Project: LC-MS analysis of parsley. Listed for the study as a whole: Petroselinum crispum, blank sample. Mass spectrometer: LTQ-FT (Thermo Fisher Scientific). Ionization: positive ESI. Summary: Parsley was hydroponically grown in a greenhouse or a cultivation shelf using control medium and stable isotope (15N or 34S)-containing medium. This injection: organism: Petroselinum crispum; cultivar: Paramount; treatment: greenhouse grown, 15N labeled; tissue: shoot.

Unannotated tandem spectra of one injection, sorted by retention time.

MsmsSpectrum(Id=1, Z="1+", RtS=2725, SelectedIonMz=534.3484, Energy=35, MZ=[309.130, 517.200], relInt=[3, 100])

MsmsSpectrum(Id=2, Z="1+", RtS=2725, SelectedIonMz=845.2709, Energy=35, MZ=[301.117, 302.105, 519.295, 535.202, 550.159, 551.240, 589.047, 607.206, 649.049, 682.115, 683.337, 695.264, 723.257, 791.075, 809.061, 812.733, 813.463, 827.221], relInt=[23, 11, 6, 46, 9, 10, 7, 19, 6, 11, 100, 19, 6, 7, 11, 7, 13, 38])

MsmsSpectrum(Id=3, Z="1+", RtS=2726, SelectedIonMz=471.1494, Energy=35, MZ=[161.007, 205.049, 223.126, 238.944, 243.001, 305.244, 307.891, 309.090, 384.772, 385.474, 409.381, 417.770, 425.153, 427.120, 443.354, 452.312, 453.244, 456.096], relInt=[9, 10, 100, 6, 8, 11, 10, 16, 11, 6, 5, 7, 18, 78, 9, 9, 47, 9])

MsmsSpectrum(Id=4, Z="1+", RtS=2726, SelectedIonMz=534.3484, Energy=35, MZ=[517.185], relInt=[100])

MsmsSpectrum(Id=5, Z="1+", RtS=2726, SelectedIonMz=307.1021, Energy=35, MZ=[108.964, 127.006, 144.912, 163.012, 187.025, 205.047, 215.246, 271.042, 289.096, 292.255], relInt=[8, 49, 11, 10, 29, 100, 3, 26, 73, 7])

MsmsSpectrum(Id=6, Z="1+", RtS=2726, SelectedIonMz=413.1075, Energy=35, MZ=[160.976, 231.153, 269.145, 293.072, 311.120, 329.182, 338.990, 352.158, 352.979, 364.813, 368.828, 376.225, 383.231, 384.304, 394.352, 395.248, 398.328, 399.739], relInt=[14, 35, 14, 27, 24, 17, 18, 14, 14, 14, 18, 27, 97, 66, 13, 100, 17, 13])

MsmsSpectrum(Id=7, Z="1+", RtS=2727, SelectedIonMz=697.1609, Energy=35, MZ=[302.139, 317.121, 479.141, 521.119, 565.073, 611.131], relInt=[5, 100, 4, 3, 41, 8])

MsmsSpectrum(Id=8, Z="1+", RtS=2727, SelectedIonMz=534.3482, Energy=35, MZ=[517.153], relInt=[100])

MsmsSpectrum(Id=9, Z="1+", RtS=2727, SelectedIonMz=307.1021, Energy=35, MZ=[108.850, 126.925, 144.937, 162.929, 186.999, 204.983, 271.078, 288.982], relInt=[10, 46, 12, 10, 33, 100, 24, 67])

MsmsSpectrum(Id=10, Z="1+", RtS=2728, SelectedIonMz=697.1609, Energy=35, MZ=[302.130, 317.151, 479.103, 521.182, 565.097, 611.025], relInt=[5, 100, 5, 4, 40, 8])

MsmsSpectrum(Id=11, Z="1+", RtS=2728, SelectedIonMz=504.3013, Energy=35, MZ=[146.960, 190.890, 234.947, 278.880, 322.962, 367.076, 385.114, 440.458, 441.117, 487.128], relInt=[5, 8, 15, 12, 12, 7, 3, 4, 13, 100])

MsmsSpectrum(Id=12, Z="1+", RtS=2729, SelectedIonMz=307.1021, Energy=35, MZ=[108.970, 126.961, 144.882, 162.899, 187.009, 204.942, 270.969, 289.025], relInt=[5, 46, 14, 8, 27, 100, 26, 76])

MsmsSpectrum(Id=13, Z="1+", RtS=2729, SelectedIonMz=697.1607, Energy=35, MZ=[302.031, 317.097, 479.046, 521.043, 565.148, 610.983], relInt=[5, 100, 5, 4, 41, 8])

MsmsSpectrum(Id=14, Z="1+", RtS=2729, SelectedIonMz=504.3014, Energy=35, MZ=[147.038, 190.881, 234.984, 278.911, 322.985, 367.063, 385.213, 440.963, 487.085], relInt=[5, 7, 14, 11, 11, 6, 4, 15, 100])

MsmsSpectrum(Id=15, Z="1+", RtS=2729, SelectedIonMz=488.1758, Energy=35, MZ=[162.951, 227.222, 290.078, 305.300, 307.999, 309.298, 317.160, 327.225, 341.130, 416.340, 425.744, 427.328, 429.037, 444.939, 457.368, 461.348, 464.389, 471.555], relInt=[6, 9, 5, 4, 15, 6, 4, 11, 12, 36, 9, 5, 5, 8, 5, 5, 12, 100])

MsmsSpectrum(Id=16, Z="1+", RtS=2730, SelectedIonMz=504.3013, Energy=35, MZ=[147.019, 190.833, 235.046, 279.125, 323.051, 367.132, 385.203, 440.921, 487.074], relInt=[5, 8, 13, 11, 12, 5, 3, 15, 100])

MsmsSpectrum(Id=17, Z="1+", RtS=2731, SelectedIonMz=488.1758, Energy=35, MZ=[211.164, 288.981, 296.125, 307.103, 308.140, 324.736, 327.297, 347.123, 353.433, 367.064, 413.059, 429.226, 443.195, 448.165, 453.047, 459.197, 461.198, 471.209], relInt=[12, 7, 5, 8, 7, 7, 15, 5, 7, 6, 10, 5, 17, 7, 11, 15, 14, 100])

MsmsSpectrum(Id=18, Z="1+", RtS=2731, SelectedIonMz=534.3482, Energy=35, MZ=[177.028, 265.018, 287.086, 309.085, 353.192, 429.168, 449.039, 517.185, 518.150], relInt=[3, 4, 20, 4, 3, 3, 5, 100, 97])

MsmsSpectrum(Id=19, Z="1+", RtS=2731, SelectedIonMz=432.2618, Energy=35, MZ=[271.158, 279.884, 397.217, 397.981, 415.270], relInt=[15, 3, 21, 100, 4])

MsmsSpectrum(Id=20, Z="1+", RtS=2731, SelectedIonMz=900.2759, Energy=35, MZ=[271.044, 285.039, 309.075, 518.440, 520.065, 575.928, 652.090, 698.307, 737.603, 748.993, 750.249, 754.204, 767.632, 768.272, 770.480, 864.597, 882.074, 885.554], relInt=[17, 12, 9, 34, 12, 7, 24, 7, 11, 10, 36, 8, 23, 52, 8, 12, 100, 16])

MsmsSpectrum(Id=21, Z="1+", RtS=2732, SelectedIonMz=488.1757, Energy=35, MZ=[163.152, 317.256, 318.783, 327.364, 355.161, 369.144, 375.248, 397.092, 403.284, 417.341, 427.388, 443.247, 453.870, 461.287, 462.398, 464.165, 471.352, 474.236], relInt=[6, 15, 13, 15, 12, 20, 20, 10, 7, 9, 6, 11, 15, 22, 12, 11, 100, 7])

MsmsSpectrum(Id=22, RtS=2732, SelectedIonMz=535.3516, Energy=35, MZ=[287.083, 449.182, 517.311, 518.223], relInt=[22, 4, 36, 100])

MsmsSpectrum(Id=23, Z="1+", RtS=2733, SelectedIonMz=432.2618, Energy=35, MZ=[271.046, 356.170, 397.484, 398.170, 415.137], relInt=[12, 4, 60, 100, 4])

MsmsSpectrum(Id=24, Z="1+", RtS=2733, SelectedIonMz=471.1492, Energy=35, MZ=[160.029, 163.127, 290.153, 297.190, 306.288, 308.779, 327.939, 334.305, 344.340, 358.887, 413.114, 429.469, 439.447, 452.789, 454.275], relInt=[22, 61, 63, 27, 39, 26, 22, 34, 41, 18, 23, 21, 30, 14, 100])

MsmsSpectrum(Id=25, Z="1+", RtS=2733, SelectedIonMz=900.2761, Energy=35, MZ=[270.883, 315.244, 322.999, 488.106, 520.316, 533.387, 652.101, 717.999, 719.309, 723.562, 732.096, 734.363, 736.237, 749.010, 750.183, 768.102, 810.257, 882.196], relInt=[29, 10, 17, 41, 38, 13, 63, 23, 12, 10, 14, 8, 23, 20, 100, 91, 10, 63])

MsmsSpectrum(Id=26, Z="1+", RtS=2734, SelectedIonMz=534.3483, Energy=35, MZ=[177.102, 265.138, 287.124, 449.209, 517.267, 518.269], relInt=[3, 4, 19, 3, 100, 83])

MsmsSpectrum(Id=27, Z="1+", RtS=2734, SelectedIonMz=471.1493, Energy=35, MZ=[211.022, 224.138, 231.072, 273.162, 289.343, 308.887, 310.194, 327.775, 347.374, 385.382, 407.281, 408.401, 428.471, 443.195, 444.071, 453.663, 454.407, 455.354], relInt=[69, 49, 27, 36, 37, 18, 46, 20, 22, 24, 19, 43, 20, 28, 17, 100, 56, 30])

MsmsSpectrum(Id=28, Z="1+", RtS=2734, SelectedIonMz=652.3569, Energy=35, MZ=[190.953, 203.058, 234.952, 249.059, 271.062, 272.058, 278.906, 293.022, 322.931, 335.052, 336.982, 380.955, 519.317, 520.151, 557.003, 571.109, 598.942, 634.339], relInt=[7, 4, 11, 7, 13, 9, 8, 6, 5, 5, 7, 5, 6, 7, 6, 5, 100, 5])

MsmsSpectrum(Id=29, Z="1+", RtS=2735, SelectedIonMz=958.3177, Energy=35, MZ=[327.180, 526.271, 644.190, 796.511, 848.096, 914.688, 939.562, 940.437], relInt=[22, 9, 31, 40, 19, 16, 16, 100])

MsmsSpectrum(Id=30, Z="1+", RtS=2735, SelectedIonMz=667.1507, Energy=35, MZ=[287.069, 449.019, 491.097, 535.074, 581.045], relInt=[100, 5, 3, 57, 6])

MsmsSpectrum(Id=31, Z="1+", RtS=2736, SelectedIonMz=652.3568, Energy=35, MZ=[191.021, 202.991, 235.144, 248.873, 271.161, 272.172, 279.145, 292.939, 323.057, 334.966, 337.001, 425.095, 520.237, 557.107, 571.017, 598.215, 598.959, 634.287], relInt=[6, 4, 10, 7, 6, 6, 6, 6, 5, 6, 6, 3, 5, 4, 6, 10, 100, 7])

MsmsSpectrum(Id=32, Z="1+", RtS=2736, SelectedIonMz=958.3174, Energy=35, MZ=[404.827, 630.273, 709.035, 766.300], relInt=[89, 92, 97, 100])

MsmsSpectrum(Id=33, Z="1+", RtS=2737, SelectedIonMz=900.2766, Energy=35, MZ=[270.964, 272.270, 317.346, 355.111, 415.981, 487.846, 520.140, 590.447, 651.470, 732.000, 736.165, 749.386, 750.238, 763.113, 767.300, 768.257, 829.255, 882.204], relInt=[25, 32, 30, 12, 10, 68, 58, 14, 40, 27, 14, 26, 80, 21, 66, 100, 19, 64])

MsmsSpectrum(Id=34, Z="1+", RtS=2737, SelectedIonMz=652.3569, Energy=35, MZ=[191.025, 203.067, 234.992, 249.056, 271.016, 278.980, 293.009, 322.934, 335.154, 336.984, 367.031, 381.027, 556.967, 571.054, 598.944, 634.316], relInt=[7, 3, 10, 7, 3, 6, 6, 5, 3, 5, 4, 4, 5, 6, 100, 5])

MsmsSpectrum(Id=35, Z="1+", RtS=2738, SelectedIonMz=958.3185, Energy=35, MZ=[663.664, 734.202, 831.915, 940.683], relInt=[82, 67, 77, 100])

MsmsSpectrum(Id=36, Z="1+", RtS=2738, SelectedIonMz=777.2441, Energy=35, MZ=[237.046, 331.235, 356.188, 360.902, 385.002, 388.910, 507.352, 560.773, 597.101, 601.450, 615.302, 635.068, 651.484, 718.968, 733.164, 743.068, 758.625, 759.393], relInt=[21, 33, 33, 17, 20, 35, 17, 34, 18, 92, 100, 18, 51, 52, 18, 28, 92, 96])

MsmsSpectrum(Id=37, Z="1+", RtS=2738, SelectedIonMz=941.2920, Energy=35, MZ=[463.368, 528.933, 713.401, 734.694, 776.532, 923.352], relInt=[44, 95, 74, 51, 55, 100])

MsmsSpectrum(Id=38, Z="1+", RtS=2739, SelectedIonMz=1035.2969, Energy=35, MZ=[483.471, 949.767, 990.923, 1017.581], relInt=[46, 34, 20, 100])

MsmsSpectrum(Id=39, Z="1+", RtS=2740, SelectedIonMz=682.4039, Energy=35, MZ=[234.970, 279.023, 323.109, 367.005, 587.068, 629.112], relInt=[10, 9, 8, 8, 9, 100])

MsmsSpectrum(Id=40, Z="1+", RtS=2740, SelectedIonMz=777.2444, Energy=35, MZ=[227.050, 313.204, 389.340, 479.273, 537.407, 579.411, 610.986, 615.203, 623.346, 635.368, 645.306, 647.145, 691.389, 723.419, 732.993, 741.436, 749.389, 758.926], relInt=[28, 41, 63, 80, 51, 28, 31, 58, 46, 48, 56, 96, 41, 51, 100, 29, 31, 28])

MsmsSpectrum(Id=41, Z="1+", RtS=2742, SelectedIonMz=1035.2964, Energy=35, MZ=[647.877, 1017.396], relInt=[100, 88])

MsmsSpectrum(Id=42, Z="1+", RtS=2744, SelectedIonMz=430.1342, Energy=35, MZ=[147.102, 201.256, 209.263, 217.091, 221.270, 235.911, 248.050, 248.852, 255.152, 256.207, 308.949, 336.250, 341.111, 385.248, 395.252, 402.104], relInt=[67, 45, 96, 37, 33, 37, 62, 37, 100, 37, 33, 94, 47, 44, 48, 52])

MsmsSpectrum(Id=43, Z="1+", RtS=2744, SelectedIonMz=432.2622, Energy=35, MZ=[235.085, 396.984, 414.284, 414.975], relInt=[4, 100, 5, 4])

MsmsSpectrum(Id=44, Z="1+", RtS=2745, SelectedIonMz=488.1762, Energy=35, MZ=[234.871, 270.888, 306.868, 327.215, 335.029, 355.130, 365.145, 386.045, 423.131, 442.107, 444.055, 451.724, 452.897, 458.151, 460.125, 469.818, 471.206, 474.075], relInt=[17, 14, 16, 18, 21, 14, 15, 17, 16, 50, 17, 52, 20, 10, 38, 100, 25, 14])

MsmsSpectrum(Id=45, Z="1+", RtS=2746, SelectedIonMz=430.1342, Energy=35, MZ=[126.877, 145.052, 203.251, 216.199, 238.911, 253.159, 261.114, 273.183, 299.331, 301.153, 307.015, 365.216, 369.454, 387.386, 393.445, 411.448, 412.358, 413.767], relInt=[23, 26, 34, 52, 30, 21, 25, 62, 20, 58, 27, 38, 45, 18, 42, 100, 47, 34])

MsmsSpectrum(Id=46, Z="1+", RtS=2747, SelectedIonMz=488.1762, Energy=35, MZ=[214.268, 235.169, 250.754, 275.241, 289.082, 306.817, 321.722, 323.775, 371.111, 380.857, 396.725, 405.154, 460.085, 469.293, 470.326, 471.096, 472.132, 479.106], relInt=[8, 8, 5, 7, 19, 58, 6, 8, 6, 6, 7, 6, 11, 16, 100, 41, 11, 11])

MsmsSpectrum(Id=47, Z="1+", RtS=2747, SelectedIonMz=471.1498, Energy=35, MZ=[137.172, 162.876, 165.056, 205.103, 223.126, 253.011, 293.165, 309.284, 338.034, 355.048, 359.062, 373.326, 427.201, 435.259, 439.366, 453.207, 456.101, 461.772], relInt=[19, 16, 23, 34, 100, 10, 9, 15, 11, 34, 11, 12, 68, 13, 10, 72, 21, 24])

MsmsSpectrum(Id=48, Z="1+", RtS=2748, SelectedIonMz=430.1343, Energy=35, MZ=[136.990, 189.088, 231.051, 299.037, 328.222, 367.293, 393.135, 411.324, 412.446, 415.282, 421.376], relInt=[18, 6, 21, 25, 6, 28, 21, 100, 46, 35, 12])

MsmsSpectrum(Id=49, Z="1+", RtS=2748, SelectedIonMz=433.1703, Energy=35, MZ=[139.028, 156.928, 184.943, 271.029, 397.063, 398.005, 415.128], relInt=[8, 3, 5, 100, 6, 8, 5])

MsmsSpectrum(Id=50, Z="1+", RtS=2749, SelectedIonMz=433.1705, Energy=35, MZ=[138.980, 157.036, 167.080, 172.981, 184.893, 230.950, 271.033, 276.941, 397.044, 397.971, 415.179], relInt=[12, 4, 4, 6, 7, 4, 100, 5, 8, 7, 6])

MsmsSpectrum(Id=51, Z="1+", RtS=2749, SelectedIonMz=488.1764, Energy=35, MZ=[145.080, 162.866, 178.002, 275.136, 288.861, 307.067, 335.074, 364.079, 383.404, 410.164, 414.288, 422.064, 442.045, 444.275, 446.356, 460.189, 470.026, 470.832], relInt=[10, 21, 5, 7, 43, 83, 9, 5, 6, 5, 9, 9, 5, 9, 11, 26, 100, 85])

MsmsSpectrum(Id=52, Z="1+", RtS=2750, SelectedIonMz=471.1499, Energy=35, MZ=[162.948, 164.961, 205.159, 223.196, 315.239, 322.258, 327.281, 342.854, 355.181, 370.039, 389.232, 408.952, 425.211, 426.392, 427.129, 435.346, 452.684, 453.305], relInt=[17, 39, 35, 100, 11, 10, 32, 8, 30, 17, 20, 16, 9, 14, 54, 61, 28, 99])

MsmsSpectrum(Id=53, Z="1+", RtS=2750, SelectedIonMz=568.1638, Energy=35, MZ=[271.035, 272.075, 273.135, 274.109, 405.066, 406.248, 433.077, 434.088, 435.036, 436.127], relInt=[68, 100, 72, 44, 7, 8, 10, 28, 46, 85])

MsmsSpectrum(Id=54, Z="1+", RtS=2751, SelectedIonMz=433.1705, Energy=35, MZ=[138.971, 167.095, 172.992, 184.981, 230.991, 271.043, 276.915, 397.049, 398.059, 415.235], relInt=[11, 4, 4, 6, 3, 100, 3, 3, 6, 5])

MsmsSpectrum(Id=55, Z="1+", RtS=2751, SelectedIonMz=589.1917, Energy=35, MZ=[251.178, 279.138, 311.215, 323.167, 325.267, 335.207, 341.304, 353.107, 401.288, 417.131, 419.089, 441.859, 443.269, 505.094, 523.240, 541.084, 559.075, 571.207], relInt=[6, 7, 50, 62, 7, 11, 7, 7, 16, 7, 7, 5, 6, 12, 14, 20, 100, 26])

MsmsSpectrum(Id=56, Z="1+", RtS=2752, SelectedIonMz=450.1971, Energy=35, MZ=[167.115, 318.220, 414.891, 432.902], relInt=[7, 8, 10, 100])

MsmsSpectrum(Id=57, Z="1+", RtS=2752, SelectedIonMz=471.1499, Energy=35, MZ=[136.968, 165.021, 173.094, 204.987, 215.023, 223.164, 291.190, 307.379, 309.276, 333.922, 355.142, 390.031, 427.087, 435.161, 442.363, 443.159, 453.303, 454.066], relInt=[17, 55, 8, 26, 9, 45, 10, 9, 35, 8, 36, 10, 50, 31, 7, 17, 100, 8])

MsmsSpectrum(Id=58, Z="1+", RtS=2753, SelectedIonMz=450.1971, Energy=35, MZ=[149.025, 167.014, 248.776, 300.301, 313.118, 397.108, 414.968, 432.380, 433.083], relInt=[3, 3, 3, 3, 3, 3, 36, 44, 100])

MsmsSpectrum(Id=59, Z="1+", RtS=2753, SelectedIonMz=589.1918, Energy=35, MZ=[229.095, 291.104, 311.197, 323.165, 335.263, 341.035, 365.229, 401.235, 417.290, 419.206, 427.279, 443.347, 505.180, 523.062, 541.059, 553.247, 559.111, 571.171], relInt=[9, 8, 49, 56, 10, 12, 11, 10, 7, 14, 11, 7, 15, 15, 37, 6, 100, 37])

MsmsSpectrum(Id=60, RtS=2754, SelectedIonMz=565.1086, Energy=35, MZ=[271.026, 433.049], relInt=[100, 43])

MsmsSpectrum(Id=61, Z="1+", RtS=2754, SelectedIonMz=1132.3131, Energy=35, MZ=[462.179, 631.008, 632.387, 794.189, 816.354], relInt=[30, 90, 100, 14, 32])

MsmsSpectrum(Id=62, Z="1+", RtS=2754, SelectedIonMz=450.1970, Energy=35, MZ=[231.020, 249.173, 284.143, 350.743, 385.969, 388.462, 394.851, 396.969, 414.366, 415.242, 432.875], relInt=[4, 3, 4, 4, 4, 4, 3, 3, 7, 13, 100])

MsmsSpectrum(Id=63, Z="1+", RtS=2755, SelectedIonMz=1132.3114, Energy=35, MZ=[631.024, 1088.346], relInt=[100, 38])

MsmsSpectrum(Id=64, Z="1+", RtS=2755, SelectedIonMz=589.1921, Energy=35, MZ=[229.219, 291.031, 311.192, 320.828, 323.199, 325.058, 340.754, 401.248, 424.251, 427.189, 435.274, 505.272, 523.087, 541.225, 543.334, 545.284, 559.216, 571.119], relInt=[12, 15, 67, 11, 65, 13, 11, 19, 18, 18, 19, 30, 33, 42, 19, 13, 100, 31])

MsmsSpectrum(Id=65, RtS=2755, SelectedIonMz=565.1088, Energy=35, MZ=[271.090, 403.132, 433.044], relInt=[100, 3, 41])

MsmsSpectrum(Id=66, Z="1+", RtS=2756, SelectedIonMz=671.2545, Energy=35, MZ=[325.248, 375.297, 468.239, 469.338, 481.152, 494.231, 495.347, 505.041, 507.078, 543.259, 580.200, 584.897, 591.155, 627.278, 635.330, 639.081, 653.247, 654.187], relInt=[11, 5, 12, 6, 6, 7, 5, 6, 7, 11, 8, 8, 20, 36, 19, 16, 100, 6])

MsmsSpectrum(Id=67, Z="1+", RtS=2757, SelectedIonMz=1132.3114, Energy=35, MZ=[446.353, 449.201, 1000.300], relInt=[37, 32, 100])

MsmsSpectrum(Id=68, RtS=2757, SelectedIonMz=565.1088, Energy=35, MZ=[271.027, 433.014], relInt=[100, 40])

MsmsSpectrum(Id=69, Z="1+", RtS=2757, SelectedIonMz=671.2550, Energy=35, MZ=[363.264, 403.258, 453.109, 469.398, 487.014, 495.107, 509.346, 510.454, 527.470, 535.297, 595.653, 617.061, 627.284, 635.274, 639.196, 639.820, 653.256, 662.049], relInt=[5, 5, 5, 8, 8, 12, 5, 4, 5, 5, 9, 4, 26, 17, 32, 4, 100, 6])

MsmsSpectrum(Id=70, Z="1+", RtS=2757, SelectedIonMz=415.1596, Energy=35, MZ=[136.973, 149.119, 166.983, 175.128, 187.120, 211.098, 233.204, 288.991, 293.310, 335.202, 337.194, 349.061, 361.308, 379.185, 385.013, 387.286, 397.161, 406.350], relInt=[8, 9, 32, 8, 10, 8, 8, 13, 11, 8, 8, 9, 10, 27, 15, 11, 100, 9])

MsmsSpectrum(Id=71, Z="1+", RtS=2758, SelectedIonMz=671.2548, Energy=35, MZ=[315.065, 323.228, 332.924, 341.337, 381.336, 455.117, 469.182, 471.180, 495.267, 509.603, 534.119, 609.550, 623.092, 625.231, 627.225, 635.240, 639.375, 653.170], relInt=[14, 10, 7, 6, 9, 8, 8, 6, 6, 7, 15, 6, 6, 8, 35, 29, 25, 100])

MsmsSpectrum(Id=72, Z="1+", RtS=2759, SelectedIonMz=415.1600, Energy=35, MZ=[148.920, 167.007, 178.955, 191.071, 229.058, 231.014, 275.017, 289.250, 349.298, 355.420, 360.954, 369.298, 371.178, 379.320, 385.198, 387.187, 397.259, 406.226], relInt=[25, 72, 11, 13, 15, 10, 28, 17, 36, 11, 10, 10, 16, 10, 30, 13, 100, 28])

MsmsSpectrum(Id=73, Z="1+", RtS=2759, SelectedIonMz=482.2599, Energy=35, MZ=[276.340, 342.783, 349.969, 379.926, 433.726, 438.273, 439.262, 464.494, 473.218], relInt=[50, 34, 26, 28, 28, 32, 28, 100, 30])

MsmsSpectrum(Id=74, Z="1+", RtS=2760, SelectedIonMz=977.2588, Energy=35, MZ=[784.772, 923.326], relInt=[100, 51])
